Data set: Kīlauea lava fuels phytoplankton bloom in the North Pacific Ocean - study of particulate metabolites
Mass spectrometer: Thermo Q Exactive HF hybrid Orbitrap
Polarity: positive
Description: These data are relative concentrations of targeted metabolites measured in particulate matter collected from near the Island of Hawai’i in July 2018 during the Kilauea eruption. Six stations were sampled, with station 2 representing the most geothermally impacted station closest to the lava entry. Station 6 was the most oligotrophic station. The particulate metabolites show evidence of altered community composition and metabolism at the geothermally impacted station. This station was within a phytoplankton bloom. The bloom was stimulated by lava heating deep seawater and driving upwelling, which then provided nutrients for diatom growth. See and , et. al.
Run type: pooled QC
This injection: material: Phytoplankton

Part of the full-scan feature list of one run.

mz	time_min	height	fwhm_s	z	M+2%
122.0602	1.37	2.3e5	69	-	-
127.0503	1.37	1.7e5	3	-	-
234.0675	1.37	1.4e5	4	-	-
214.9013	1.37	5.7e4	6	-	-
125.0711	1.37	5.5e4	12	-	-
213.1848	1.37	4.5e4	8	-	-
208.1331	1.38	1.3e5	4	-	-
271.2015	1.38	7.3e4	2	-	-
231.8747	1.39	5.2e4	37	-	-
215.9798	1.39	4.6e4	13	-	-
99.0142	1.40	9.1e4	27	-	-
237.1234	1.40	7.7e4	2	-	-
191.9266	1.40	5.2e4	26	-	-
204.9572	1.40	3.5e4	4	-	-
129.0527	1.41	4.6e4	39	-	-
140.9956	1.41	4.4e4	70	-	-
127.9669	1.41	4.2e4	6	-	-
144.1019	1.41	4.0e4	6	-	-
159.0065	1.42	4.7e4	3	-	-
167.1430	1.42	4.0e4	15	-	-
94.0059	1.42	3.9e4	14	-	-
185.9420	1.42	3.7e4	6	-	-
154.9669	1.42	3.4e4	5	-	-
117.1025	1.43	1.3e5	3	-	-
178.0723	1.43	1.2e5	5	-	-
311.1238	1.43	8.3e4	3	-	-
359.1810	1.43	5.8e4	3	-	-
105.0339	1.43	4.2e4	21	-	-
124.0871	1.44	1.3e5	15	-	-
311.2077	1.44	1.0e5	3	-	-
99.0140	1.44	8.7e4	5	-	-
153.1023	1.44	7.4e4	4	-	-
186.1852	1.44	5.7e4	22	-	-
345.2019	1.44	4.7e4	3	-	-
195.1380	1.44	4.2e4	39	-	-
104.9082	1.44	3.9e4	9	-	-
215.9932	1.44	3.7e4	14	-	-
152.0417	1.45	6.7e4	23	-	-
111.5221	1.45	5.3e4	6	-	-
230.0847	1.45	3.7e4	15	-	-
319.8795	1.45	3.4e4	5	-	-
130.0652	1.45	3.3e4	6	-	-
247.1666	1.46	4.3e5	10	1	-
239.9667	1.46	4.3e4	28	-	-
193.0627	1.46	4.3e4	15	-	-
226.1436	1.47	2.0e5	6	-	-
246.0364	1.47	1.9e5	3	-	-
189.9591	1.47	1.9e5	177	-	-
155.9746	1.47	4.7e4	107	-	-
331.0729	1.47	4.3e4	7	-	-
263.0515	1.47	4.1e4	4	-	-
169.0088	1.47	3.8e4	6	-	-
157.0471	1.47	3.7e4	12	-	-
196.0067	1.47	3.3e4	5	-	-
230.0594	1.48	4.6e5	3	-	-
94.5460	1.48	2.6e5	9	-	-
160.0969	1.48	4.5e4	5	-	-
181.0837	1.48	3.5e4	5	-	-
157.0864	1.49	8.3e4	166	-	-
241.1181	1.49	8.1e4	2	-	-
142.0864	1.49	4.9e4	4	-	-
137.0268	1.49	4.6e4	3	-	-
193.0837	1.49	3.6e4	7	-	-
250.8035	1.49	3.1e4	3	-	-
403.1210	1.49	7.5e4	3	-	-
239.9165	1.49	3.6e4	6	-	-
229.1549	1.50	1.3e5	5	-	-
214.2526	1.50	1.1e5	17	-	-
170.0811	1.50	8.4e4	4	-	-
112.0760	1.51	4.9e4	81	-	-
253.1182	1.52	1.6e5	4	-	-
138.0883	1.52	9.5e4	2	-	-
181.1273	1.52	8.7e4	2	-	-
248.1317	1.52	6.5e4	4	-	-
127.0391	1.52	6.1e4	30	-	-
176.9528	1.52	5.4e4	94	-	-
197.1537	1.52	3.3e4	6	-	-
246.0209	1.52	3.1e4	6	-	-
214.2562	1.53	8.1e4	18	-	-
169.1272	1.53	7.7e4	2	-	-
223.0635	1.53	3.6e4	11	-	-
286.1280	1.54	1.3e5	6	-	-
101.0965	1.54	4.1e4	33	-	-
382.8371	1.54	3.6e4	9	-	-
126.9556	1.55	5.1e4	165	-	-
129.0539	1.55	3.7e4	90	-	-
250.8037	1.55	3.0e4	4	-	-
196.0829	1.56	5.4e5	4	-	-
171.0989	1.56	4.1e5	4	-	-
223.1074	1.56	1.7e5	3	-	-
120.0810	1.56	5.6e4	12	-	-
149.1172	1.56	5.4e4	4	-	-
101.0533	1.56	5.2e4	18	-	-
245.9154	1.56	4.7e4	19	-	-
113.0358	1.56	3.7e4	4	-	-
369.0503	1.56	3.6e4	5	-	-
126.0055	1.56	3.4e4	9	-	-
225.1098	1.56	3.3e4	11	-	-
186.9563	1.57	4.7e5	190	-	-
280.1292	1.57	7.5e4	3	-	-
113.0170	1.57	4.5e4	16	-	-
167.9820	1.57	4.3e4	68	-	-
227.2007	1.57	3.8e4	32	-	-
110.0549	1.57	3.2e4	6	-	-
156.9661	1.58	1.3e5	163	-	-
217.9541	1.58	5.1e4	75	-	-
131.5336	1.58	4.9e4	20	-	-
159.0064	1.58	4.5e4	6	-	-
169.0089	1.58	4.3e4	12	-	-
159.9617	1.58	4.1e4	127	-	-
157.9385	1.59	3.4e4	5	-	-
184.9610	1.60	3.5e4	7	-	-
94.5461	1.61	2.2e5	9	-	-
167.1067	1.61	1.1e5	93	-	-
163.0424	1.61	1.1e5	3	-	-
249.1849	1.61	3.8e4	46	-	-
231.1702	1.62	1.9e5	5	-	-
191.9563	1.62	6.3e4	119	-	-
321.1311	1.62	4.8e4	3	-	-
185.1175	1.62	3.3e4	4	-	-
328.2330	1.63	4.9e5	3	1	-
123.0554	1.63	4.1e4	85	-	-
107.9508	1.63	4.0e4	105	-	-
111.5205	1.64	5.2e4	15	-	-
215.9932	1.65	3.4e4	9	-	-
237.1234	1.66	1.7e5	4	-	-
294.1449	1.66	9.9e4	4	-	-
360.2232	1.66	8.1e4	5	-	-
235.6707	1.66	5.3e4	5	-	-
114.4977	1.66	4.7e4	27	-	-
224.0116	1.66	3.5e4	5	-	-
382.8371	1.66	3.3e4	9	-	-
297.1543	1.67	6.7e4	2	-	-
103.0323	1.67	4.4e4	9	-	-
208.1332	1.67	3.6e4	7	-	-
314.1810	1.68	1.8e5	4	-	-
319.1365	1.68	1.2e5	4	-	-
265.1485	1.68	5.9e4	2	-	-
159.9649	1.68	5.8e4	149	-	-
156.1020	1.68	4.2e4	6	-	-
161.0058	1.68	3.2e4	8	-	-
94.5466	1.69	2.0e5	11	-	-
302.1963	1.69	1.2e5	4	-	-
267.1339	1.69	7.0e4	3	-	-
213.1099	1.69	6.9e4	4	-	-
192.1384	1.70	4.4e4	8	-	-
223.0636	1.70	4.1e4	128	-	-
276.9335	1.70	3.2e4	8	-	-
213.9252	1.71	1.1e5	8	-	-
114.0553	1.71	4.3e4	6	-	-
128.9509	1.72	6.2e5	218	-	-
195.1099	1.72	1.8e5	2	-	-
196.1163	1.72	9.3e4	3	-	-
136.0758	1.72	8.6e4	5	-	-
128.0708	1.72	7.5e4	6	-	-
197.1224	1.72	5.0e4	2	-	-
179.9811	1.72	3.2e4	17	-	-
245.1359	1.73	7.7e4	4	-	-
184.9610	1.73	4.0e4	110	-	-
306.8516	1.73	3.4e4	11	-	-
174.0762	1.73	3.3e4	4	-	-
224.0115	1.74	3.8e4	12	-	-
281.1496	1.75	8.5e4	4	-	-
328.1603	1.75	4.9e4	5	-	-
429.2715	1.75	4.6e4	2	-	-
233.9597	1.75	3.4e4	22	-	-
149.9560	1.75	3.3e4	6	-	-
263.0512	1.75	3.2e4	6	-	-
175.9491	1.75	3.1e4	8	-	-
108.5179	1.76	4.6e4	23	-	-
128.9712	1.76	3.4e4	4	-	-
192.8453	1.76	3.1e4	27	-	-
230.1396	1.76	3.1e4	5	-	-
215.1254	1.77	6.8e5	6	1	-
114.0737	1.77	5.7e5	4	-	-
134.0635	1.77	1.3e5	5	-	-
275.8890	1.77	1.0e5	130	-	-
238.2013	1.77	4.7e4	5	-	-
208.5750	1.77	4.3e4	19	-	-
276.9133	1.77	3.3e4	5	-	-
270.1337	1.78	1.6e5	5	-	-
193.1437	1.78	9.8e4	6	-	-
213.2824	1.78	6.0e4	16	-	-
214.9013	1.78	5.7e4	16	-	-
161.9698	1.78	4.0e4	45	-	-
169.5635	1.78	3.7e4	6	-	-
167.0702	1.78	3.3e4	5	-	-
135.9454	1.78	3.3e4	15	-	-
151.9786	1.79	4.6e4	53	-	-
101.0533	1.79	3.3e4	16	-	-
94.5464	1.80	1.9e5	9	-	-
295.1289	1.80	1.6e5	5	-	-
117.9548	1.80	5.4e4	150	-	-
278.8910	1.80	4.5e4	83	-	-
199.9965	1.80	3.8e4	6	-	-
90.9772	1.80	3.8e4	12	-	-
158.1540	1.80	3.7e4	30	-	-
221.1535	1.80	3.6e4	7	-	-
137.1325	1.80	3.5e4	4	-	-
146.9614	1.81	1.7e5	167	-	-
99.0142	1.81	8.6e4	8	-	-
165.0707	1.81	3.3e4	9	-	-
288.9198	1.81	3.1e4	6	-	-
174.9570	1.82	9.1e4	95	-	-
228.1232	1.82	4.1e4	3	-	-
139.9633	1.82	3.7e4	89	-	-
97.9693	1.82	3.6e4	27	-	-
94.0059	1.82	3.1e4	8	-	-
284.1493	1.83	6.2e4	4	-	-
105.0339	1.83	3.2e4	6	-	-
111.1172	1.85	5.0e4	5	-	-
191.9267	1.85	3.7e4	18	-	-
149.0961	1.85	3.5e4	16	-	-
112.0183	1.86	2.4e5	167	-	-
214.2537	1.86	9.6e4	5	-	-
111.5221	1.86	5.5e4	15	-	-
235.6706	1.86	3.3e4	3	-	-
117.9598	1.87	1.1e5	127	-	-
99.0141	1.87	1.0e5	4	-	-
171.9594	1.87	3.2e4	4	-	-
147.9837	1.87	3.2e4	7	-	-
385.1105	1.88	5.8e5	4	1	-
407.0924	1.88	1.8e5	4	-	-
126.9722	1.88	1.5e5	176	-	-
259.1001	1.90	1.3e5	4	-	-
197.0809	1.90	4.6e4	3	-	-
152.0417	1.91	3.9e4	13	-	-
185.9421	1.91	3.1e4	13	-	-
110.5222	1.92	1.9e5	25	-	-
99.0142	1.92	9.2e4	6	-	-
171.1019	1.92	7.0e4	105	-	-
230.0978	1.94	5.4e4	2	-	-
194.0097	1.94	3.1e4	24	-	-
104.1074	1.94	3.0e4	12	-	-
227.0792	1.95	1.2e5	3	-	-
146.0600	1.95	9.8e4	4	-	-
144.0808	1.95	7.4e4	4	-	-
159.0918	1.95	6.7e4	3	-	-
132.0809	1.95	4.0e4	3	-	-
303.8837	1.96	1.6e5	135	-	-
227.1755	1.96	7.1e4	4	-	-
130.0653	1.96	6.3e4	4	-	-
100.0397	1.97	3.3e4	13	-	-
382.8371	1.97	3.2e4	13	-	-
166.9908	1.97	3.2e4	27	-	-
174.1125	1.97	3.2e4	8	-	-
111.5209	1.99	5.2e4	7	-	-
94.5462	2.00	1.6e5	8	-	-
108.5179	2.00	4.4e4	15	-	-
246.1700	2.00	5.2e4	6	-	-
113.0359	2.01	4.2e4	31	-	-
110.0548	2.01	3.7e4	19	-	-
99.0139	2.02	7.6e4	3	-	-
118.9676	2.03	3.6e4	61	-	-
98.0140	2.05	5.8e4	70	-	-
168.0957	2.05	5.1e4	3	-	-
150.0852	2.05	4.1e4	4	-	-
246.0073	2.06	4.0e4	7	-	-
189.0159	2.06	3.9e4	6	-	-
287.0340	2.06	3.8e4	2	-	-
210.9979	2.06	3.7e4	6	-	-
167.0703	2.06	3.5e4	22	-	-
128.0708	2.06	3.4e4	4	-	-
110.5190	2.06	3.2e4	6	-	-
169.0860	2.07	7.3e4	97	-	-
214.9011	2.07	6.0e4	21	-	-
213.2825	2.07	5.8e4	21	-	-
167.0338	2.07	5.5e4	8	-	-
361.6786	2.07	4.5e4	2	-	-
213.9252	2.08	1.3e5	4	-	-
372.2592	2.09	2.4e5	4	1	-
226.0532	2.09	1.8e5	268	-	-
94.5459	2.09	1.6e5	16	-	-
111.5217	2.09	5.8e4	12	-	-
141.0542	2.09	4.5e4	42	-	-
238.0674	2.09	3.3e4	15	-	-
276.9132	2.09	3.1e4	5	-	-
327.2014	2.10	6.4e5	4	1	-
349.1833	2.10	5.3e5	4	1	-
365.1574	2.10	5.1e4	2	-	-
297.8974	2.10	4.4e4	98	-	-
127.0391	2.10	3.5e4	5	-	-
99.0142	2.11	8.9e4	6	-	-
213.9230	2.11	8.4e4	14	-	-
112.9671	2.11	8.0e4	207	-	-
172.9965	2.11	5.6e4	41	-	-
169.5636	2.11	3.4e4	15	-	-
222.9197	2.11	3.1e4	5	-	-
314.0917	2.12	1.8e5	4	1	-
253.1909	2.12	1.4e5	4	-	-
214.2539	2.12	1.1e5	5	-	-
148.1121	2.12	6.3e4	18	-	-
183.0628	2.12	4.2e4	3	-	-
228.2320	2.12	4.0e4	8	-	-
127.9824	2.12	3.3e4	5	-	-
340.0720	2.12	3.3e4	20	-	-
168.0253	2.12	3.3e4	8	-	-
298.0968	2.13	3.5e5	3	-	-
123.0488	2.13	8.3e4	13	-	-
404.2491	2.13	6.0e4	7	-	-
124.0871	2.13	4.7e4	26	-	-
111.1172	2.13	3.2e4	8	-	-
159.5597	2.13	3.1e4	9	-	-
158.1540	2.14	3.9e4	21	-	-
245.1859	2.16	4.4e4	4	-	-
179.1067	2.16	3.9e4	25	-	-
244.9015	2.16	3.8e4	18	-	-
99.5127	2.17	3.0e5	131	-	-
358.2073	2.17	2.0e5	4	-	-
172.9774	2.17	8.9e4	137	-	-
114.9672	2.17	6.9e4	160	-	-
113.0171	2.17	4.2e4	27	-	-
363.1628	2.17	4.2e4	2	-	-
174.9766	2.18	4.6e4	118	-	-
185.1151	2.18	4.3e4	13	-	-
152.0418	2.18	4.1e4	16	-	-
148.0185	2.19	4.2e5	81	-	-
169.0661	2.19	4.4e4	23	-	-
105.0339	2.19	3.1e4	9	-	-
233.9598	2.19	3.1e4	16	-	-
227.1754	2.20	3.8e5	5	1	-
94.5473	2.20	1.2e5	15	-	-
208.1331	2.20	4.0e4	38	-	-
114.4977	2.20	3.7e4	4	-	-
215.9931	2.20	3.2e4	5	-	-
125.0712	2.21	3.4e4	4	-	-
149.0962	2.21	3.2e4	13	-	-
222.9197	2.21	3.2e4	8	-	-
217.0974	2.21	3.1e4	4	-	-
284.1492	2.22	2.2e5	4	-	-
129.9792	2.23	1.5e5	203	-	-
265.1546	2.24	4.9e4	2	-	-
148.0605	2.24	3.2e4	8	-	-
158.1176	2.25	1.0e5	8	-	-
97.5148	2.25	9.5e4	180	-	-
101.5280	2.25	4.2e4	6	-	-
238.0674	2.25	4.1e4	2	-	-
196.5496	2.25	3.9e4	15	-	-
317.0910	2.25	3.5e4	15	-	-
160.9870	2.26	3.3e4	24	-	-
184.9856	2.28	1.9e5	151	-	-
133.9747	2.28	7.0e4	116	-	-
147.9896	2.28	6.3e4	156	-	-
372.1865	2.28	6.1e4	6	-	-
230.0847	2.28	4.1e4	49	-	-
239.9668	2.28	3.7e4	8	-	-
111.5221	2.29	6.4e4	15	-	-
195.1016	2.29	5.0e4	76	-	-
105.9542	2.29	4.3e4	13	-	-
274.1219	2.29	3.3e4	18	-	-
176.9274	2.29	3.2e4	40	-	-
127.9824	2.29	3.2e4	6	-	-
161.9697	2.30	4.0e4	22	-	-
174.1125	2.31	1.4e5	4	-	-
156.1020	2.31	9.9e4	4	-	-
99.0142	2.31	8.5e4	9	-	-
128.1071	2.31	8.3e4	6	-	-
196.0946	2.31	5.6e4	2	-	-
219.1699	2.31	4.4e4	3	-	-
121.0650	2.32	3.8e4	17	-	-
268.1542	2.32	3.1e4	5	-	-
293.0808	2.32	3.1e4	6	-	-
190.9791	2.32	3.1e4	9	-	-
238.0674	2.33	3.5e4	4	-	-
176.9719	2.34	5.7e5	177	-	-
115.9644	2.34	2.6e5	156	-	-
110.5222	2.34	1.9e5	32	-	-
245.1860	2.34	1.8e5	4	-	-
125.9644	2.34	5.4e4	59	-	-
263.9259	2.34	5.3e4	59	-	-
100.0397	2.34	3.7e4	8	-	-
226.8908	2.34	3.3e4	17	-	-
128.0708	2.34	3.2e4	19	-	-
174.0696	2.35	7.0e4	3	-	-
217.1071	2.35	4.4e4	5	-	-
195.1380	2.35	3.9e4	118	-	-
104.1074	2.35	3.4e4	20	-	-
166.1390	2.36	3.5e5	4	1	-
111.9687	2.36	1.8e5	207	-	-
92.5228	2.36	8.0e4	11	-	-
255.9442	2.36	7.5e4	158	-	-
123.0489	2.36	6.8e4	23	-	-
181.1273	2.36	6.6e4	3	-	-
111.0443	2.36	5.9e4	8	-	-
154.9669	2.36	4.6e4	61	-	-
168.0254	2.36	4.0e4	7	-	-
134.0935	2.37	3.0e5	4	-	-
200.9724	2.37	1.9e5	175	-	-
121.0953	2.37	1.4e5	4	-	-
166.1298	2.37	1.0e5	4	-	-
118.0732	2.37	1.0e5	4	-	-
245.1588	2.37	7.7e4	4	-	-
120.0890	2.37	7.6e4	4	-	-
378.2146	2.37	6.2e4	2	-	-
133.0857	2.37	6.1e4	4	-	-
101.0965	2.37	4.5e4	97	-	-
119.0796	2.37	4.4e4	3	-	-
135.9454	2.37	3.7e4	26	-	-
124.0373	2.37	3.5e4	4	-	-
157.9739	2.37	3.5e4	49	-	-
